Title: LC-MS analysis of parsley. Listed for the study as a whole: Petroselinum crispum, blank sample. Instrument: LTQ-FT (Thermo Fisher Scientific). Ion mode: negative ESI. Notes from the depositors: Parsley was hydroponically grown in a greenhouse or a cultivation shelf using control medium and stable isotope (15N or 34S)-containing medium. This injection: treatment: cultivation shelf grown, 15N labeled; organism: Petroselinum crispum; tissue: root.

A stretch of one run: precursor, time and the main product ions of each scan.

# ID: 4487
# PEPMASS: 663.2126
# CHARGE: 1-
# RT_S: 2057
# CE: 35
• 243.1051 / 21.5
• 305.0129 / 25.7
• 321.0432 / 18.4
• 323.3221 / 24.6
• 339.0806 / 41.6
• 381.1526 / 100.0
• 423.3271 / 15.3
• 441.2784 / 19.5
• 465.1863 / 37.5
• 483.0978 / 31.3
• 485.1851 / 20.4
• 603.1022 / 15.6
• 619.4297 / 22.9
• 645.1308 / 87.9
//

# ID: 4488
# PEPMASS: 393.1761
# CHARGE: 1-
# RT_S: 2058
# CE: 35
• 113.0777 / 2.0
• 118.9537 / 4.6
• 143.0269 / 8.8
• 161.0276 / 10.0
• 179.0186 / 88.3
• 240.9335 / 2.0
• 249.2204 / 2.4
• 347.1874 / 100.0
• 349.2636 / 2.8
• 375.3796 / 3.8
//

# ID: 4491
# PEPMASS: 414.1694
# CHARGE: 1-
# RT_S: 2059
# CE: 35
• 136.0555 / 16.6
• 137.1696 / 5.4
• 207.8975 / 3.7
• 234.1057 / 4.5
• 243.0737 / 4.8
• 252.1805 / 47.3
• 253.1277 / 17.2
• 259.1374 / 6.7
• 270.2173 / 5.6
• 367.1969 / 38.7
• 368.3020 / 100.0
• 369.9629 / 11.0
• 372.3590 / 4.5
• 396.0552 / 17.4
//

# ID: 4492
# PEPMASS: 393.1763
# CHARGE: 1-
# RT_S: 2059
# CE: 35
• 113.0110 / 3.2
• 130.8739 / 3.7
• 143.0259 / 8.8
• 160.9794 / 7.7
• 178.9773 / 76.5
• 333.1775 / 2.1
• 347.1075 / 100.0
• 375.2024 / 6.9
//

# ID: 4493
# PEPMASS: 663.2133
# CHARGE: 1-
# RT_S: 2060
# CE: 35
• 201.0727 / 41.6
• 217.1725 / 38.7
• 305.0585 / 53.7
• 339.0933 / 36.5
• 340.0691 / 44.4
• 381.3580 / 69.8
• 382.2788 / 48.9
• 400.2321 / 53.7
• 442.1259 / 56.2
• 483.2775 / 34.3
• 484.2545 / 56.7
• 592.1305 / 34.2
• 618.2386 / 47.8
• 646.1363 / 100.0
//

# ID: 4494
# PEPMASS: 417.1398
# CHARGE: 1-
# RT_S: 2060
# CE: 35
• 137.0191 / 11.8
• 143.0317 / 5.3
• 148.9165 / 10.9
• 161.0797 / 6.0
• 190.9580 / 3.1
• 236.1444 / 3.4
• 237.1572 / 3.7
• 250.7666 / 3.5
• 253.0036 / 7.1
• 254.1202 / 12.0
• 255.0966 / 8.9
• 293.0970 / 21.0
• 311.0909 / 100.0
• 398.2043 / 3.5
//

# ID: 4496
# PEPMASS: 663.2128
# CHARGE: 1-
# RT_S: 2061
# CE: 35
• 201.0536 / 19.3
• 219.1329 / 26.4
• 241.1639 / 15.6
• 243.0631 / 24.3
• 305.0731 / 36.0
• 321.1602 / 22.8
• 339.1146 / 42.9
• 381.1931 / 100.0
• 399.2280 / 25.2
• 423.1508 / 23.2
• 441.1191 / 17.2
• 465.2083 / 34.0
• 482.8215 / 15.4
• 645.3902 / 29.7
//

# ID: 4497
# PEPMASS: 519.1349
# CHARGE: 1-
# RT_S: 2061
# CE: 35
• 177.1707 / 3.2
• 180.9333 / 3.6
• 195.0899 / 6.5
• 323.0738 / 5.9
• 337.3563 / 3.8
• 357.1635 / 40.2
• 429.1925 / 10.9
• 431.3798 / 10.7
• 461.0923 / 8.7
• 473.3666 / 4.4
• 474.5606 / 14.9
• 475.1889 / 100.0
• 481.3487 / 9.9
• 501.1933 / 10.6
//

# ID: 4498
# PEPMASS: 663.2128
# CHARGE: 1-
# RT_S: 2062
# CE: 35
• 201.0800 / 26.5
• 202.0153 / 29.2
• 221.0860 / 49.2
• 339.0567 / 44.4
• 340.1705 / 26.2
• 381.2148 / 79.5
• 399.2018 / 28.7
• 400.2524 / 35.5
• 442.4060 / 29.2
• 484.1741 / 67.3
• 485.2714 / 32.0
• 501.2794 / 27.6
• 645.3967 / 100.0
• 646.3325 / 49.4
//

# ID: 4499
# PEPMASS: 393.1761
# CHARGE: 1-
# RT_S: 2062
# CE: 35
• 118.8798 / 2.2
• 143.0367 / 10.3
• 148.8217 / 2.0
• 160.9547 / 6.7
• 178.9659 / 76.8
• 305.1625 / 2.8
• 347.1579 / 100.0
• 375.2409 / 5.8
//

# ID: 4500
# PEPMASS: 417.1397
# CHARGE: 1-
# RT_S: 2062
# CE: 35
• 136.9935 / 5.5
• 142.9867 / 4.4
• 148.8623 / 12.9
• 160.9836 / 6.2
• 191.0059 / 5.0
• 220.9652 / 14.4
• 250.9255 / 6.7
• 253.1863 / 6.6
• 254.1182 / 6.7
• 255.0116 / 4.2
• 275.1400 / 2.7
• 293.1581 / 12.8
• 310.9941 / 100.0
• 398.1070 / 4.4
//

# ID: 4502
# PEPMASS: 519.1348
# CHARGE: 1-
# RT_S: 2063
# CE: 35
• 181.0916 / 5.5
• 195.1347 / 2.9
• 221.2269 / 3.4
• 357.2028 / 16.4
• 387.1074 / 2.9
• 389.4050 / 3.6
• 431.2588 / 3.9
• 455.2220 / 3.1
• 457.0397 / 7.7
• 459.3652 / 4.3
• 473.3865 / 6.3
• 475.1863 / 100.0
• 494.8683 / 2.9
• 501.4028 / 8.9
//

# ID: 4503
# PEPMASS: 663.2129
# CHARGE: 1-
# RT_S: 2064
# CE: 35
• 201.0693 / 74.9
• 261.2754 / 27.8
• 304.9881 / 29.6
• 305.8708 / 31.2
• 321.1788 / 34.6
• 339.3429 / 71.6
• 381.2714 / 100.0
• 382.2023 / 86.7
• 399.1088 / 68.0
• 400.2779 / 27.8
• 406.4432 / 46.2
• 466.2912 / 34.4
• 502.4448 / 44.4
• 646.2726 / 77.0
//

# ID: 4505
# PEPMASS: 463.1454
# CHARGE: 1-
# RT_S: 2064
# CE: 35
• 155.9847 / 11.9
• 268.9020 / 8.3
• 300.9933 / 17.3
• 303.1378 / 8.4
• 343.1519 / 9.8
• 357.1472 / 10.9
• 375.2528 / 100.0
• 383.6598 / 8.6
• 403.1507 / 12.8
• 417.1909 / 45.6
• 419.1287 / 39.7
• 427.2806 / 10.8
• 431.2699 / 9.2
• 445.2419 / 33.9
//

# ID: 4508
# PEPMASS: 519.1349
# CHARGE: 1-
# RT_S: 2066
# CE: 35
• 177.2219 / 7.8
• 180.0528 / 10.3
• 180.9514 / 12.8
• 195.0566 / 28.8
• 277.1393 / 18.1
• 357.1752 / 58.8
• 359.3538 / 15.4
• 445.3471 / 33.2
• 471.1558 / 12.0
• 473.4423 / 36.9
• 475.2381 / 100.0
• 483.3605 / 10.0
• 489.3574 / 10.0
• 501.3111 / 63.7
//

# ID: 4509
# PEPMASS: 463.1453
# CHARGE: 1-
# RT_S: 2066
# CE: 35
• 190.7934 / 4.9
• 252.9068 / 4.3
• 287.2606 / 15.6
• 299.2102 / 7.4
• 301.1217 / 4.9
• 327.2954 / 6.0
• 359.0273 / 5.7
• 375.1789 / 100.0
• 384.2929 / 3.8
• 417.2672 / 27.1
• 419.1386 / 14.2
• 427.3784 / 12.2
• 433.2770 / 6.2
• 445.1895 / 58.7
//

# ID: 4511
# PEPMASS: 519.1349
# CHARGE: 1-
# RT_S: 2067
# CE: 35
• 180.8915 / 10.6
• 252.9170 / 5.4
• 275.1731 / 5.7
• 284.1711 / 5.1
• 308.3742 / 6.9
• 358.4391 / 15.4
• 446.4653 / 7.4
• 457.3950 / 8.8
• 474.1679 / 25.2
• 476.3987 / 100.0
• 484.3146 / 12.2
• 485.2224 / 10.6
• 502.3467 / 41.6
• 510.9142 / 6.9
//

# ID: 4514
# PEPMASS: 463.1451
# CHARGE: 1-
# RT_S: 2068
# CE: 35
• 161.0651 / 7.0
• 286.9739 / 14.6
• 293.0250 / 8.0
• 301.1077 / 6.7
• 341.1959 / 7.4
• 343.2421 / 11.0
• 373.2198 / 11.3
• 375.1407 / 100.0
• 391.2031 / 7.7
• 403.3377 / 6.9
• 417.1977 / 16.9
• 419.1593 / 23.3
• 421.3390 / 6.8
• 445.1836 / 27.3
//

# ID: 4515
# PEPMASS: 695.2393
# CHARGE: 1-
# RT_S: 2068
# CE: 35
• 262.9208 / 2.6
• 359.2090 / 3.8
• 370.3006 / 4.2
• 415.7697 / 3.1
• 433.3302 / 4.6
• 486.9583 / 2.9
• 511.3386 / 2.7
• 572.2037 / 2.6
• 601.0638 / 3.5
• 649.3323 / 100.0
• 651.2986 / 35.5
• 665.1599 / 4.1
• 675.0579 / 4.1
• 677.3795 / 9.1
//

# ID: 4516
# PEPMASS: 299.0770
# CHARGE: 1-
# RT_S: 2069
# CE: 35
• 136.9432 / 100.0
//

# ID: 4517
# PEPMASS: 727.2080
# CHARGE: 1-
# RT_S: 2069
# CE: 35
• 565.2717 / 100.0
//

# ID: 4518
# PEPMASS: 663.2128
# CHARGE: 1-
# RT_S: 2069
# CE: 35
• 305.3478 / 34.5
• 381.2484 / 33.0
• 383.2472 / 69.2
• 413.2084 / 30.3
• 424.4621 / 52.7
• 445.2121 / 25.4
• 485.3988 / 31.7
• 486.4064 / 33.3
• 502.9422 / 34.7
• 535.2594 / 36.6
• 569.2052 / 48.3
• 619.2764 / 38.2
• 621.3420 / 62.6
• 647.3753 / 100.0
//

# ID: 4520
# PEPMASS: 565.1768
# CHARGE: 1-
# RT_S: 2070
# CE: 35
• 357.1573 / 100.0
//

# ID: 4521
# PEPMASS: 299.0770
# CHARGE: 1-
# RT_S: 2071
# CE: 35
• 92.9959 / 2.0
• 136.9069 / 100.0
//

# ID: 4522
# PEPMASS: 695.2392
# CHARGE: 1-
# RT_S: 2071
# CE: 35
• 383.1497 / 4.5
• 419.0513 / 7.0
• 459.2263 / 4.5
• 479.2297 / 4.8
• 487.2582 / 9.7
• 517.2657 / 5.2
• 543.2712 / 4.1
• 565.2495 / 4.3
• 607.6198 / 5.0
• 647.6192 / 4.7
• 649.2408 / 100.0
• 651.4246 / 38.2
• 675.0005 / 5.4
• 677.3260 / 9.1
//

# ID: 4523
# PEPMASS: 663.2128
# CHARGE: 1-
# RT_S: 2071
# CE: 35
• 275.1410 / 46.0
• 324.9546 / 19.0
• 340.9120 / 21.5
• 381.3312 / 44.2
• 382.2339 / 56.6
• 382.9750 / 29.1
• 399.3602 / 20.1
• 400.1495 / 19.0
• 467.3151 / 31.6
• 487.3421 / 20.8
• 577.4038 / 23.1
• 621.0834 / 35.6
• 629.3960 / 26.0
• 647.3652 / 100.0
//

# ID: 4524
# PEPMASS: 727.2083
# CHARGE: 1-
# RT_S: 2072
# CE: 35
• 565.2776 / 100.0
//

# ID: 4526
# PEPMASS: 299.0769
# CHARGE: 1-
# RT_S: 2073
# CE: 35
• 136.9117 / 100.0
//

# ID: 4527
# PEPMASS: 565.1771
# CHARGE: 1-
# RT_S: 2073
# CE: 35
• 355.0352 / 2.5
• 357.2597 / 100.0
• 518.2665 / 3.4
• 547.2659 / 3.1
//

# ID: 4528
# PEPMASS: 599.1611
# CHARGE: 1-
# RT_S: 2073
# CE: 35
• 261.2464 / 9.9
• 299.1123 / 83.7
• 441.9913 / 4.9
• 458.9982 / 5.6
• 461.3059 / 4.0
• 497.3911 / 5.0
• 509.0439 / 5.7
• 511.1778 / 9.4
• 513.1943 / 15.3
• 525.2419 / 11.0
• 536.8832 / 7.7
• 554.2953 / 6.8
• 555.2496 / 100.0
• 581.1871 / 13.9
//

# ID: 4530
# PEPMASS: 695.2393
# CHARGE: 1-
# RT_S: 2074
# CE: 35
• 228.9857 / 5.5
• 233.2632 / 6.3
• 275.2573 / 9.6
• 313.1786 / 5.1
• 467.4506 / 4.9
• 519.5068 / 21.9
• 533.3643 / 6.6
• 557.3658 / 8.6
• 565.3480 / 14.6
• 608.9329 / 10.8
• 633.4580 / 7.8
• 649.2995 / 100.0
• 651.3559 / 69.5
• 677.4276 / 45.1
//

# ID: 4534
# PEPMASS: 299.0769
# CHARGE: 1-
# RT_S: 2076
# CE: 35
• 136.9371 / 99.8
• 137.9437 / 100.0
• 192.9798 / 6.8
• 256.9528 / 10.2
//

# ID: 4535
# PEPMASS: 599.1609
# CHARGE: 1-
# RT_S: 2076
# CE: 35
• 274.9106 / 11.2
• 299.1026 / 97.9
• 300.1294 / 100.0
• 455.3071 / 7.5
• 460.0350 / 13.9
• 508.1259 / 14.9
• 510.3690 / 9.7
• 511.3677 / 9.1
• 514.3300 / 22.2
• 516.1255 / 8.1
• 537.1302 / 8.1
• 555.2542 / 27.4
• 556.1959 / 45.3
• 581.8498 / 14.1
//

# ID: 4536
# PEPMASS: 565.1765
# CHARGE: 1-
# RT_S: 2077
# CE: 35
• 357.2570 / 100.0
• 427.1890 / 2.5
• 479.2495 / 2.4
• 521.1631 / 2.6
• 547.2978 / 3.1
//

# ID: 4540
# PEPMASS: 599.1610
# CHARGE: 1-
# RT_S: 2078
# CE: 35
• 299.1536 / 100.0
• 300.2326 / 70.3
• 348.3309 / 5.0
• 455.3213 / 15.2
• 456.5575 / 9.6
• 477.2118 / 6.9
• 511.3380 / 8.0
• 512.4004 / 7.2
• 514.2758 / 5.1
• 519.8513 / 11.7
• 554.1847 / 7.3
• 555.4085 / 33.1
• 556.2532 / 27.1
• 581.4434 / 5.1
//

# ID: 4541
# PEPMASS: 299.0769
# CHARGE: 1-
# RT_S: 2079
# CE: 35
• 93.0367 / 2.6
• 136.9948 / 86.7
• 138.0126 / 100.0
• 192.9706 / 7.4
• 257.0602 / 7.5
//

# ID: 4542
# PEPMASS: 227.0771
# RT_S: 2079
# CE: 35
• 181.0197 / 100.0
• 183.0007 / 3.7
• 208.9736 / 3.0
//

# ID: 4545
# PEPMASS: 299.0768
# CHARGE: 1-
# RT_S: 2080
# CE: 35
• 136.9459 / 85.8
• 137.9728 / 100.0
• 193.0673 / 6.7
• 256.9953 / 6.2
• 278.0240 / 2.1
//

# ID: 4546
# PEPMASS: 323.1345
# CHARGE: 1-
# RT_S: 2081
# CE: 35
• 100.9140 / 67.2
• 112.9584 / 100.0
• 118.9909 / 78.4
• 125.0686 / 9.3
• 130.9068 / 27.8
• 143.0044 / 55.3
• 148.8687 / 20.4
• 161.0197 / 56.1
• 179.0576 / 29.8
• 243.1557 / 3.5
• 251.0906 / 4.2
• 277.0992 / 8.0
• 279.2742 / 3.3
• 305.1465 / 6.1
//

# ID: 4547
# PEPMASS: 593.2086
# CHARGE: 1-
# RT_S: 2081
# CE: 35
• 337.3914 / 10.0
• 347.1658 / 6.1
• 352.9736 / 8.8
• 385.1738 / 18.4
• 433.3019 / 10.4
• 434.2197 / 13.6
• 435.2769 / 16.2
• 505.4084 / 33.3
• 525.4130 / 9.5
• 547.3521 / 100.0
• 549.3388 / 24.7
• 573.3315 / 7.4
• 574.3614 / 13.2
• 575.1932 / 31.9
//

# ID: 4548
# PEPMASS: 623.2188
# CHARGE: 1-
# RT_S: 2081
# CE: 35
• 273.0537 / 10.7
• 323.1459 / 21.8
• 341.1419 / 7.4
• 347.2609 / 28.1
• 348.2983 / 5.4
• 411.3250 / 5.7
• 461.1614 / 47.8
• 485.2532 / 100.0
• 486.3605 / 7.2
• 525.2931 / 5.6
• 574.8514 / 6.6
• 577.4672 / 17.1
• 579.0966 / 18.5
• 605.3452 / 15.8
//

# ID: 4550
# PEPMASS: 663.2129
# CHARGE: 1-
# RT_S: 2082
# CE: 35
• 201.1087 / 23.3
• 218.9730 / 27.7
• 221.0751 / 22.1
• 243.0296 / 23.5
• 304.9832 / 35.0
• 323.1010 / 20.2
• 339.2097 / 36.9
• 381.1461 / 100.0
• 399.2257 / 18.1
• 441.4243 / 30.9
• 465.2701 / 21.1
• 619.2736 / 45.0
• 644.5165 / 17.6
• 645.2044 / 50.0
//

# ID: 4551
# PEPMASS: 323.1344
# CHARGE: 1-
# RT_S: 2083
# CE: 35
• 94.9496 / 3.9
• 100.9957 / 58.6
• 112.9276 / 71.2
• 118.9099 / 100.0
• 125.0401 / 4.2
• 130.9509 / 33.1
• 143.0350 / 60.8
• 148.9979 / 12.7
• 161.0041 / 51.4
• 179.0174 / 28.1
• 235.1024 / 2.9
• 277.1227 / 4.3
• 279.2848 / 11.5
• 305.0881 / 13.7
//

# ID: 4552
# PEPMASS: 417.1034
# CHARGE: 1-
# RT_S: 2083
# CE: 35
• 151.0128 / 21.8
• 152.0222 / 52.4
• 153.0045 / 7.4
• 163.0230 / 20.8
• 176.9866 / 9.7
• 179.1392 / 18.7
• 207.0809 / 10.6
• 219.1451 / 5.5
• 223.2022 / 7.4
• 241.0949 / 100.0
• 267.2040 / 14.9
• 285.1461 / 43.5
• 373.1614 / 7.7
• 399.2193 / 10.8
//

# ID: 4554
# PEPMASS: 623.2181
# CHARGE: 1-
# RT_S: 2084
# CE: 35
• 221.0707 / 6.0
• 323.1768 / 12.9
• 347.0607 / 35.6
• 461.2733 / 28.6
• 462.2610 / 5.6
• 485.2043 / 100.0
• 486.1786 / 6.7
• 533.4943 / 8.0
• 537.1992 / 5.5
• 577.5140 / 8.0
• 579.2529 / 9.5
• 586.4745 / 4.7
• 587.3581 / 5.1
• 605.3414 / 12.6
//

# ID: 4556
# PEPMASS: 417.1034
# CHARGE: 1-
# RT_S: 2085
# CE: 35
• 150.9403 / 14.3
• 151.9770 / 48.2
• 153.0764 / 8.8
• 162.9772 / 21.1
• 177.0361 / 10.5
• 179.0753 / 19.0
• 207.0424 / 6.1
• 219.0306 / 5.3
• 223.0259 / 6.7
• 241.0544 / 100.0
• 267.0800 / 7.6
• 285.1767 / 40.5
• 373.2920 / 4.3
• 399.1950 / 13.4
//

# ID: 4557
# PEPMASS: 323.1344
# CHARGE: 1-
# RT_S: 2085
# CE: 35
• 100.9478 / 72.6
• 113.0406 / 66.7
• 118.8460 / 100.0
• 124.9600 / 8.8
• 130.8881 / 23.3
• 142.9536 / 72.3
• 148.8583 / 9.1
• 159.0695 / 3.8
• 161.0281 / 43.2
• 179.0271 / 28.5
• 234.9743 / 2.5
• 236.9000 / 2.7
• 249.8497 / 5.3
• 279.1685 / 3.2
//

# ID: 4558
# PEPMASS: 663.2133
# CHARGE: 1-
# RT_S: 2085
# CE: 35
• 323.1966 / 26.2
• 339.1462 / 49.6
• 381.1806 / 99.5
• 399.1266 / 25.0
• 400.8425 / 40.0
• 441.2099 / 38.3
• 447.2997 / 23.0
• 465.0363 / 28.2
• 483.0316 / 22.5
• 487.1608 / 33.0
• 607.2964 / 37.1
• 619.3216 / 75.2
• 644.3031 / 27.8
• 645.3344 / 100.0
//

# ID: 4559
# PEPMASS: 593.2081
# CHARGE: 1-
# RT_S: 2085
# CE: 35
• 298.9946 / 5.5
• 423.3284 / 5.2
• 434.2893 / 8.6
• 435.4266 / 17.3
• 469.2288 / 6.9
• 473.1606 / 34.5
• 513.4785 / 4.5
• 525.2701 / 6.4
• 529.5297 / 5.4
• 545.0103 / 7.3
• 547.2148 / 100.0
• 549.3930 / 13.9
• 557.3649 / 9.4
• 575.3928 / 7.7
//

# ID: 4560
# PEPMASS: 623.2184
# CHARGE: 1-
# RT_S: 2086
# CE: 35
• 323.1632 / 31.6
• 347.1094 / 30.4
• 369.3218 / 6.6
• 447.0150 / 8.2
• 460.5040 / 8.7
• 461.2443 / 22.6
• 485.1506 / 100.0
• 533.4003 / 14.1
• 535.4305 / 6.1
• 577.1646 / 14.1
• 579.2740 / 15.2
• 587.1851 / 5.4
• 604.4809 / 6.1
• 605.3489 / 6.2
//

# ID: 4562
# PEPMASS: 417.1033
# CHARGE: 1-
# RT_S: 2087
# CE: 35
• 151.0170 / 18.7
• 152.0178 / 48.5
• 153.0061 / 4.1
• 163.0100 / 21.2
• 177.0607 / 12.2
• 179.0408 / 16.2
• 207.0616 / 3.9
• 219.0456 / 5.4
• 223.1339 / 5.5
• 241.1043 / 100.0
• 267.1172 / 8.7
• 285.1086 / 43.6
• 373.2332 / 7.1
• 399.3080 / 9.3
//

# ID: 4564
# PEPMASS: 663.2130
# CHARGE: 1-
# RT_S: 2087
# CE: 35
• 201.0962 / 20.0
• 221.2460 / 17.6
• 305.0156 / 40.5
• 321.1583 / 17.4
• 339.1647 / 20.0
• 383.0352 / 17.1
• 441.1003 / 16.0
• 487.4158 / 38.9
• 501.3047 / 28.6
• 604.3229 / 16.6
• 616.7768 / 27.4
• 619.4057 / 100.0
• 644.3043 / 31.3
• 645.3220 / 91.0
//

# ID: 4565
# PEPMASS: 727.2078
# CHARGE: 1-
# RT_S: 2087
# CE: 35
• 565.3004 / 100.0
//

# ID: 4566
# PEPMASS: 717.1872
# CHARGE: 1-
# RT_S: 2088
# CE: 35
• 299.2649 / 20.9
• 304.3638 / 31.8
• 417.1078 / 18.0
• 494.1213 / 21.9
• 555.3024 / 18.3
• 587.2134 / 22.3
• 593.2527 / 16.4
• 596.3290 / 34.7
• 597.2772 / 22.2
• 601.3128 / 18.4
• 611.4826 / 18.6
• 655.2465 / 34.8
• 677.3506 / 37.8
• 699.4567 / 100.0
//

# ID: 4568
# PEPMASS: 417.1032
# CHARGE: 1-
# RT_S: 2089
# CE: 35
• 151.0475 / 22.6
• 151.9543 / 45.8
• 153.0148 / 13.4
• 163.0282 / 20.7
• 177.0440 / 9.6
• 179.0158 / 16.3
• 207.0666 / 7.1
• 241.0582 / 100.0
• 242.1762 / 18.6
• 267.0782 / 9.0
• 285.0760 / 41.3
• 286.2169 / 9.5
• 373.1961 / 7.8
• 399.2362 / 9.2
//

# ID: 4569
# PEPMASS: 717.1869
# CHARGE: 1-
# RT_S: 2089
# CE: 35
• 299.1350 / 38.3
• 530.5579 / 18.7
• 566.2301 / 36.5
• 579.2573 / 26.8
• 596.3466 / 21.9
• 597.1032 / 64.0
• 636.9036 / 38.2
• 655.4412 / 100.0
• 671.2189 / 43.9
• 672.2862 / 20.4
• 673.3160 / 27.3
• 683.3475 / 19.2
• 687.0429 / 51.7
• 698.4971 / 27.5
//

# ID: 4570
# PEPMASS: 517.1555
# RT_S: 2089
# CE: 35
• 193.0175 / 33.2
• 293.2548 / 13.1
• 337.1434 / 74.2
• 343.2963 / 5.8
• 355.1275 / 100.0
• 429.3466 / 3.5
• 443.2377 / 2.7
• 471.1223 / 6.9
• 473.3659 / 38.6
• 481.2654 / 3.4
//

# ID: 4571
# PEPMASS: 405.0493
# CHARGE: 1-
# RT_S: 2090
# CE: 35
• 241.0348 / 100.0
//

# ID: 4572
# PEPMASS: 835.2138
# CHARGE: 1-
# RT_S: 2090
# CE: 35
• 417.0522 / 100.0
• 497.5504 / 97.6
• 535.2111 / 86.1
• 550.6741 / 27.9
• 587.1893 / 30.7
• 650.3649 / 27.4
• 665.5163 / 32.7
• 673.0786 / 40.0
• 701.3195 / 52.9
• 714.6656 / 52.9
• 791.6547 / 49.4
• 798.3964 / 35.6
• 799.7857 / 73.4
• 817.3652 / 80.7
//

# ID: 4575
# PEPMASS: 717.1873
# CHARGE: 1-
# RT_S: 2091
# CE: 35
• 299.3689 / 36.6
• 325.0540 / 27.6
• 417.2180 / 47.5
• 494.9769 / 22.6
• 505.5828 / 31.4
• 566.2022 / 17.7
• 587.1501 / 20.9
• 593.4916 / 17.0
• 655.1210 / 100.0
• 655.7582 / 18.8
• 673.3499 / 32.1
• 681.4737 / 34.2
• 685.7220 / 74.7
• 699.3147 / 55.5
//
